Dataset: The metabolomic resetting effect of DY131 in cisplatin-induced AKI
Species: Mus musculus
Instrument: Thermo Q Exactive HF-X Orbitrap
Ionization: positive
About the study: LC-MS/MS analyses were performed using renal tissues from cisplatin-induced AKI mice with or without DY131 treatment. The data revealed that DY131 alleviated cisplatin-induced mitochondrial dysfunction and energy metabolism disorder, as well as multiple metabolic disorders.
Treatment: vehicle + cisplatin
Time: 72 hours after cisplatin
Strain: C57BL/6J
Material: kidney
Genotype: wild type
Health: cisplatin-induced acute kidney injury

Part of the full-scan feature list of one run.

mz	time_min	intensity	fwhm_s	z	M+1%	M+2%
105.1	9.99	1.7e4	36	-	-	-
432.2	9.99	7.8e3	15	-	-	-
107.1	10.01	2.2e4	96	-	-	-
292.2	10.01	1.7e4	14	-	-	-
233.2	10.01	1.1e4	10	-	-	-
457.2	10.01	7.5e3	39	-	-	-
225.2	10.03	7.0e4	5	-	-	-
187.1	10.03	3.9e4	5	-	-	-
220.9	10.03	2.8e4	62	-	-	-
189.0	10.03	2.1e4	42	-	-	-
330.1	10.03	1.0e4	29	-	-	-
298.2	10.03	7.8e3	13	-	-	-
153.1	10.04	8.1e4	43	-	-	-
238.2	10.04	3.3e4	20	-	-	-
323.2	10.04	1.6e4	10	-	-	-
663.4	10.04	1.3e4	9	-	-	-
229.2	10.04	9.7e3	51	-	-	-
199.2	10.06	3.2e4	15	-	-	-
173.1	10.06	2.1e4	45	-	-	-
219.2	10.06	1.2e4	16	-	-	-
322.2	10.06	1.0e4	16	-	-	-
161.1	10.07	1.2e4	21	-	-	-
537.2	10.07	1.0e4	33	-	-	-
366.9	10.07	5.7e3	10	-	-	-
297.1	10.07	5.0e3	10	-	-	-
200.1	10.09	3.2e4	16	-	-	-
433.3	10.09	7.7e3	16	-	-	-
256.3	10.11	2.4e5	13	1	20	-
225.2	10.11	7.2e4	5	-	-	-
177.1	10.11	5.9e4	29	-	-	-
252.2	10.11	5.0e4	53	-	-	-
191.2	10.11	4.9e4	19	-	-	-
386.1	10.11	2.7e4	60	-	-	-
134.1	10.11	2.6e4	27	-	-	-
243.1	10.11	1.7e4	12	-	-	-
287.1	10.11	1.0e4	5	-	-	-
282.2	10.11	9.2e3	5	-	-	-
181.0	10.12	1.5e5	14	-	-	-
105.1	10.12	1.3e4	36	-	-	-
217.1	10.12	1.0e4	10	-	-	-
